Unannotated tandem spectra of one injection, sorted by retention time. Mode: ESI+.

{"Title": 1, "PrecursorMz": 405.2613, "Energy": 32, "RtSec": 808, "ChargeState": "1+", "x": [405.265,373.172,369.210,391.177,351.196,387.220,225.081,331.130,253.123], "rel": [1000,381,335,263,191,176,116,114,110]}

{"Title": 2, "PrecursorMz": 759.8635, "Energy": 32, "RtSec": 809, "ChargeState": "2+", "x": [598.892,741.478,439.920,599.891,757.863,596.889,742.446,597.896,723.423,405.878,453.925,423.258,600.892,759.853,422.256,556.895,297.813,440.917,584.901,612.892,435.935,594.887,724.433,397.905,485.056,921.776,307.797,326.941], "rel": [1000,784,511,334,324,203,150,146,141,134,133,133,123,116,116,107,104,96,94,91,91,86,85,84,78,77,70,69]}

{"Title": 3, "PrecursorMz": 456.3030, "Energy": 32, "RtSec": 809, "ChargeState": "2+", "x": [456.305,447.300,438.298,447.798,424.292,81.070,132.103,415.291,446.798,438.791,86.097,84.081,424.801,415.795,411.863,203.883,441.917,433.299,406.283,69.070,429.790,433.808,762.491,448.296,429.290,402.308,392.798,392.289], "rel": [1000,479,242,178,173,166,160,151,137,135,133,132,128,127,121,119,109,106,106,99,87,81,79,64,62,53,53,52]}

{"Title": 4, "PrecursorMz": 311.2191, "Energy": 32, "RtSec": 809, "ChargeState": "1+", "x": [311.220,84.960,208.884,225.042,284.884,80.948,296.915,227.021,218.870], "rel": [1000,17,8,8,7,7,7,5,5]}

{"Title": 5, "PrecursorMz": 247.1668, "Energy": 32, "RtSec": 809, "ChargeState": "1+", "x": [247.168,233.043,219.027,189.018,201.016,171.006,203.031,215.030,232.927,84.959,184.911,158.929,215.091,183.913,200.945,214.919,185.021,217.002,200.903,218.953], "rel": [1000,841,764,423,374,339,297,227,196,196,183,145,126,86,86,86,74,69,67,63]}

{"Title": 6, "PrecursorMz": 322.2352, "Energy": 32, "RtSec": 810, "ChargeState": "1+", "x": [290.209,322.237,208.883,308.937,218.870,190.873,72.938,220.881,290.135,302.794,84.938,252.874,80.948,206.871,248.879,55.935,236.882,216.108], "rel": [1000,965,188,130,107,58,57,55,47,46,36,35,33,29,28,28,26,24]}

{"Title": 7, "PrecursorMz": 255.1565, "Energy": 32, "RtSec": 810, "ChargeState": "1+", "x": [84.960,222.994,241.005,213.009,208.979,255.157,195.000,226.984,164.988,196.957,139.073,240.938,146.979,196.919,190.969,186.936,182.999,231.023,168.925,102.970,80.948,166.945,214.930,227.032,183.911,203.939,209.017,211.028], "rel": [1000,602,521,509,456,314,304,294,248,174,164,141,125,115,114,102,101,94,88,74,73,72,67,66,59,58,54,54]}

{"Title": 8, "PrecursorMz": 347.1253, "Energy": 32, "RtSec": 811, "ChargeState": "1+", "x": [347.121,233.066,60.217,188.466,118.091,66.440,63.122,52.534,57.188], "rel": [1000,20,15,14,12,12,12,11,11]}

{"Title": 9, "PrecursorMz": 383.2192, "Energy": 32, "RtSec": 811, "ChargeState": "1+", "x": [383.219,84.081,369.159,351.165], "rel": [1000,11,11,9]}

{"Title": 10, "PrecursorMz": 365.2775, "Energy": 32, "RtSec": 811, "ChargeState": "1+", "x": [365.281,307.272,262.216,126.053,240.232,336.932,218.868,202.875,302.793,220.885,337.937,80.948,333.202,307.341,321.290,163.114,351.146,236.886,78.099,194.112], "rel": [1000,382,327,309,188,172,137,72,53,46,45,41,41,35,35,33,31,30,25,24]}

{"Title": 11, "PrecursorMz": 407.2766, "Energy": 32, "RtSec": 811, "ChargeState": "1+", "x": [407.280,389.264,335.135,103.068,66.882], "rel": [1000,67,32,20,18]}

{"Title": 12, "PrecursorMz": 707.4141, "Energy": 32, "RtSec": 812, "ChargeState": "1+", "x": [707.413,689.404,393.330,60.978], "rel": [1000,128,21,16]}

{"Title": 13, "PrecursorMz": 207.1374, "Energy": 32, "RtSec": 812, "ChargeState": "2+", "x": [192.972,178.958,191.126,146.968,146.996,84.960,99.081,128.957,207.138,160.946,164.978,145.964,200.132,174.993,173.050,193.048,163.040,191.627,165.007,177.957,193.000,174.962,175.030,189.021,80.948,116.985,191.971,100.992], "rel": [1000,966,891,666,515,418,414,405,379,340,217,196,187,184,180,159,156,149,142,140,123,121,116,115,110,105,104,85]}

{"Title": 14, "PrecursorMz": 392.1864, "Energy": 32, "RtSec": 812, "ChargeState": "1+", "x": [392.181,149.024,150.028,57.070,149.050,149.062,266.984,342.067,99.046], "rel": [1000,490,76,68,47,47,41,40,40]}

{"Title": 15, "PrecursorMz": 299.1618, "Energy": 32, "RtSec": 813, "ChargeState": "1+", "x": [299.161,299.320,299.038], "rel": [1000,7,6]}

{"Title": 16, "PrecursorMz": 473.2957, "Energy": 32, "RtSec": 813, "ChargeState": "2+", "x": [464.290,473.297,464.790,455.285,450.295,81.070,455.784,446.281,432.283,120.081,463.794,464.146,441.291,107.049,69.070,423.786,499.220,248.163,374.179,121.064,199.750,131.050,79.054,67.035], "rel": [1000,662,456,232,105,96,91,89,86,82,73,66,64,60,57,57,49,42,41,39,36,36,35,34]}

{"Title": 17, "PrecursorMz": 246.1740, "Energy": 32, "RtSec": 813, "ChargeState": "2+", "x": [183.912,217.954,199.944,213.959,201.923,231.967,157.055,175.065,135.116,203.940,233.044,185.928,257.145,107.086,219.029,157.087,167.918,56.965,168.926,84.959,165.903,203.034,201.017,215.033,95.085,283.162,93.070,219.935], "rel": [1000,525,395,336,249,215,211,188,185,177,126,121,115,106,90,82,69,69,63,62,59,58,43,41,39,38,37,35]}

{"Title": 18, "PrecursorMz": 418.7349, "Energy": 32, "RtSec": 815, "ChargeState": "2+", "x": [464.301,373.170,418.729,355.157,409.728,465.309,410.231,446.295,400.722,391.176,374.178,387.182,447.284,678.530,269.560], "rel": [1000,808,477,359,318,189,188,184,170,129,117,104,89,80,76]}

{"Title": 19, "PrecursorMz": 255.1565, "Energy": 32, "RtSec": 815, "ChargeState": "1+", "x": [84.960,222.994,213.010,208.978,241.005,226.984,194.999,255.158,164.989,240.938,196.957,190.968,139.074,146.979,196.920,183.000,168.924,203.939,225.044,186.937,132.964,80.948,231.022,102.969,166.946,227.031,135.117,214.929], "rel": [1000,585,495,446,406,292,292,240,221,160,148,137,130,130,122,115,109,94,93,85,81,81,75,73,69,68,57,54]}

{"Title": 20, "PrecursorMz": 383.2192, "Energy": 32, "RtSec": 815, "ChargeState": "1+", "x": [383.219,365.211], "rel": [1000,6]}

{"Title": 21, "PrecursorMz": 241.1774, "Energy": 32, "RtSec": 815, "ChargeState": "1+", "x": [241.178,183.912,105.034,182.940,208.985,84.960,99.080,212.971,213.012,123.117,201.921], "rel": [1000,26,13,12,12,11,10,9,8,7,7]}

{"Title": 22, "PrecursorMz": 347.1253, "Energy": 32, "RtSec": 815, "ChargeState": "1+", "x": [347.123,206.933,233.071,125.128,80.948], "rel": [1000,273,217,206,191]}

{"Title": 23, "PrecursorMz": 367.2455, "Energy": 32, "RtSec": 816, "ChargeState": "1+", "x": [367.247,335.217,80.948,302.785,281.918,100.943], "rel": [1000,37,26,16,14,11]}

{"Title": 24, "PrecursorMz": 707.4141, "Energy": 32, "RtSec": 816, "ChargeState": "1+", "x": [707.413,689.401,390.067,421.320,518.615,211.848], "rel": [1000,67,23,22,22,19]}

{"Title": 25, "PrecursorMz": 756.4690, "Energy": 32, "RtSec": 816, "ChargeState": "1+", "x": [738.461,422.255,720.444,484.297,198.223,638.385,353.671,289.708,222.117,143.086,63.029], "rel": [1000,241,136,116,101,100,93,91,84,80,76]}

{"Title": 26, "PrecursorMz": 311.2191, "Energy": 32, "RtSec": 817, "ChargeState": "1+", "x": [311.220,84.960,296.918,225.043,218.867,146.974,80.947,284.881,208.885,284.028,123.039,121.100,165.081], "rel": [1000,26,16,15,15,12,10,10,8,8,8,7,7]}

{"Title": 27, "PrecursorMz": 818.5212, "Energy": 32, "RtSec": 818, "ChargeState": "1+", "x": [818.522,800.518,782.478,120.081,93.058], "rel": [1000,323,278,190,133]}

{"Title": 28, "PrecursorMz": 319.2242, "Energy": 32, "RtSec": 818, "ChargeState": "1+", "x": [319.225,220.884,218.868,202.874,304.943,98.984,287.153,84.960,203.880,219.874,201.866,67.935,301.216,234.900,51.941,216.889,221.884,88.077,102.948,208.955,84.938,305.167,230.868,89.079,107.088,248.878,70.065,121.831], "rel": [1000,453,304,264,118,108,91,76,74,71,69,60,53,50,47,45,41,41,38,34,33,31,31,30,28,26,23,21]}

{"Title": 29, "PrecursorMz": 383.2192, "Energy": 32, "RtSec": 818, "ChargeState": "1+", "x": [383.222,80.948,351.187,69.046,355.161,367.450], "rel": [1000,361,210,157,152,141]}

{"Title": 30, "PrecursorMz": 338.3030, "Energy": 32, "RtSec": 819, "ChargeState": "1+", "x": [338.302,322.951,202.872,220.882,310.930,219.870,218.872,328.941,203.876,304.939,221.889,309.983,103.102,80.948], "rel": [1000,273,270,227,215,178,118,105,101,100,97,95,73,70]}

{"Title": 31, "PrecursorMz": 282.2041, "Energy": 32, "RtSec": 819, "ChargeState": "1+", "x": [250.178,253.880,84.960,189.056], "rel": [1000,79,51,46]}

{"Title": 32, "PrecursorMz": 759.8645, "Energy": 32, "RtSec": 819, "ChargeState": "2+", "x": [598.892,741.483,439.913,757.878,599.890,424.268,423.255,596.898,422.255,453.932,291.808,742.475,405.872,397.903,297.815,612.892,584.891,440.921,600.894,597.898,920.855,435.917,723.448,425.274,273.796,308.808,406.265,756.870], "rel": [1000,686,482,312,281,209,190,179,149,140,138,135,134,117,103,102,102,95,95,95,94,86,85,82,80,78,69,68]}

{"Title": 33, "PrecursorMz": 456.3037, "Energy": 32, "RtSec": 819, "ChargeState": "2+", "x": [456.307,447.299,438.297,203.881,447.799,424.293,411.864,441.913,433.300,81.070,86.097,438.790,415.295,448.303,446.794,393.851,201.864,429.792,69.070,302.821,437.794,80.948,202.870,84.080,105.136,95.807], "rel": [1000,450,225,183,181,165,153,148,132,128,104,102,101,96,94,86,62,59,58,58,57,56,56,55,51,43]}

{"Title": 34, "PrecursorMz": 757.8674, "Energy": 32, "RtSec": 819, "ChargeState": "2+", "x": [739.470,740.478,422.254,598.896,423.255,757.859,439.919,424.273,916.848,612.910,596.901,404.247,453.929,302.799,722.465,599.894,435.923,215.144,405.257,440.926,301.219,584.897,397.913,721.480,299.201,133.064,406.868,127.366], "rel": [1000,833,520,470,293,259,215,171,156,138,131,131,114,112,95,92,89,86,82,80,79,74,71,70,68,66,65,58]}

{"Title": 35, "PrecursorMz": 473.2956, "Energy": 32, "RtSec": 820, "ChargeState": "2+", "x": [473.298,464.292,455.287,81.070,107.049,450.293,464.791,463.787,109.065,455.777,120.082,432.285,441.292,450.793,80.948,441.796,131.049,79.323,508.809,446.279,99.081,86.097,79.055,347.697,165.055], "rel": [1000,582,285,150,146,138,137,128,116,115,103,100,98,91,85,84,73,73,71,69,63,60,58,57,56]}

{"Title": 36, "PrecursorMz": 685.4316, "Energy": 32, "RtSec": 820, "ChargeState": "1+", "x": [613.405,309.683,50.125], "rel": [1000,711,607]}

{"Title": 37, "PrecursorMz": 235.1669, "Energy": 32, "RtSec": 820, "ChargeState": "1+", "x": [206.926,207.052,189.044,84.960,57.070,179.107,140.895,176.916,158.906,100.991,106.965,163.027,203.054,221.029,220.905,188.916,224.942,112.111,221.072,145.016,119.084,80.948,104.948,217.202,135.139], "rel": [1000,709,598,534,472,465,457,404,379,368,362,331,323,288,282,263,259,258,256,252,236,225,210,193,190]}

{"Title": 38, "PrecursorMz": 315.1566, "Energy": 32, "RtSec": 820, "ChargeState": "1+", "x": [315.154,297.185,301.063,297.298,256.237,213.127,231.139,159.120,67.055,181.103,285.029,95.086,205.087,80.948,255.115], "rel": [1000,312,307,215,206,131,130,123,111,109,100,91,88,88,87]}

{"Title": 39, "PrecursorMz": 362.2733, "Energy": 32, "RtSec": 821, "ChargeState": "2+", "x": [240.233,184.170,102.091,347.871,241.235,57.070,147.927,51.981,54.289], "rel": [1000,956,380,130,119,90,89,88,70]}

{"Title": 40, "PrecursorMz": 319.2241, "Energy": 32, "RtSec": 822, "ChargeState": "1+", "x": [319.222,220.884,218.868,202.874,304.942,219.874,203.879,201.866,301.213,234.897,84.938,51.940,102.949,287.153,230.869,221.884,159.118,84.959,67.935,216.890,305.948,217.859,286.933,245.104,200.853], "rel": [1000,726,527,436,279,171,139,131,103,102,85,76,76,69,64,58,56,53,50,47,46,45,44,40,36]}

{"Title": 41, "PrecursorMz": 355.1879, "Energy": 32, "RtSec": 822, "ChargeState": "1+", "x": [355.185,351.049,64.999,177.105], "rel": [1000,38,35,32]}

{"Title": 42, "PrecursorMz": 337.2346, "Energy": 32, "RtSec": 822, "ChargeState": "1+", "x": [337.238,218.868,220.884,202.874,290.963,308.974,308.904,208.886,322.925,234.906,219.875,139.074,201.866,258.865,230.869,190.877,216.894,272.956,203.881,236.879,242.906,208.837,200.067,206.872], "rel": [1000,326,210,188,117,111,96,94,86,62,60,55,55,52,47,44,40,37,36,35,35,28,27,27]}

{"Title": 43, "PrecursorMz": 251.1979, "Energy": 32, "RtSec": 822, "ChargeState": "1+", "x": [98.984,251.198,173.011,161.011,236.989,206.980,219.017,149.024,188.970,143.000,80.948,84.960,99.080,116.984,218.976,191.023,113.941,158.995,219.058,81.069,160.984,95.086,82.946,145.138,71.022,95.100], "rel": [1000,783,772,542,254,241,235,213,195,179,171,142,138,130,125,110,105,105,104,96,96,90,78,76,75,69]}

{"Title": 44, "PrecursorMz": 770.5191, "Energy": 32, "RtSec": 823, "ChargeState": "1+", "x": [770.515,752.498,434.293,234.149,301.224,439.926,77.946], "rel": [1000,356,307,84,68,65,49]}

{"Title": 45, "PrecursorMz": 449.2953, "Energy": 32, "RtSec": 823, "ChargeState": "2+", "x": [440.300,439.796,431.288,440.789,426.300,408.287,431.795,417.297,417.176,81.070,408.782,80.948,430.796,302.807,416.802,385.291,62.569], "rel": [1000,525,438,394,301,278,277,256,252,236,223,185,178,163,163,147,124]}

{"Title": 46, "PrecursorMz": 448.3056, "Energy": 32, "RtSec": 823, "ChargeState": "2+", "x": [448.307,439.300,430.288,248.165,439.801,416.178,416.298,80.948,81.070,84.081,438.784,402.306,407.302,95.084,172.618,63.513], "rel": [1000,145,84,52,47,46,39,39,38,37,34,34,31,27,26,25]}

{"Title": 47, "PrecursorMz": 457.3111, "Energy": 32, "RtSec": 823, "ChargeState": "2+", "x": [457.316,448.304,447.803,434.306,425.303,438.794,81.070,448.803,424.788,439.298,86.097,429.781,433.793,69.070,415.799,434.816,430.294,416.302,402.294,80.948,425.798,601.949,132.102,440.722,233.723,128.997], "rel": [1000,392,323,185,176,172,151,140,119,111,102,90,80,79,75,74,71,70,69,67,62,62,56,55,51,43]}

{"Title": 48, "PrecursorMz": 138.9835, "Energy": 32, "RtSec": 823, "x": [101.647,62.476], "rel": [1000,904]}

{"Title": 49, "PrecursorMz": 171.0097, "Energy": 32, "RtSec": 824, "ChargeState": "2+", "x": [157.018,110.957,108.941,74.931,89.071,95.933,106.957,156.963,72.045,78.931,124.970,92.946,124.937,128.987,158.018,138.952,96.941,155.002,126.952,136.936,78.949,114.971,143.003,79.938,97.949,139.007,142.947,62.936], "rel": [1000,835,712,293,261,237,211,154,134,107,105,93,77,76,72,71,67,63,62,62,59,54,50,49,47,47,46,44]}

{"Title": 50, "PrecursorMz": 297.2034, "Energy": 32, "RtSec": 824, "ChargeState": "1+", "x": [283.031,297.200,281.052,265.178,253.865,265.022,268.822,279.188,73.047,285.048,266.994,84.960,283.916,250.901,271.878,91.057,210.096,95.085], "rel": [1000,722,537,471,426,274,263,213,187,184,183,130,125,119,83,82,80,78]}

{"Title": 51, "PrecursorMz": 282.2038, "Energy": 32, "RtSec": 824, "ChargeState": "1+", "x": [250.178,84.960], "rel": [1000,69]}

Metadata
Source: Homo sapiens
Mass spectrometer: Thermo Q Exactive HF-X Orbitrap
Birth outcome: Not-live birth
Clinical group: low semen quality
Material: seminal plasma
Sample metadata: chromatography: Reversed phase; Acquity UPLC HSS T3 C18 (100 x 2.1mm, 1.8um); seminal quality: LSQ
Title: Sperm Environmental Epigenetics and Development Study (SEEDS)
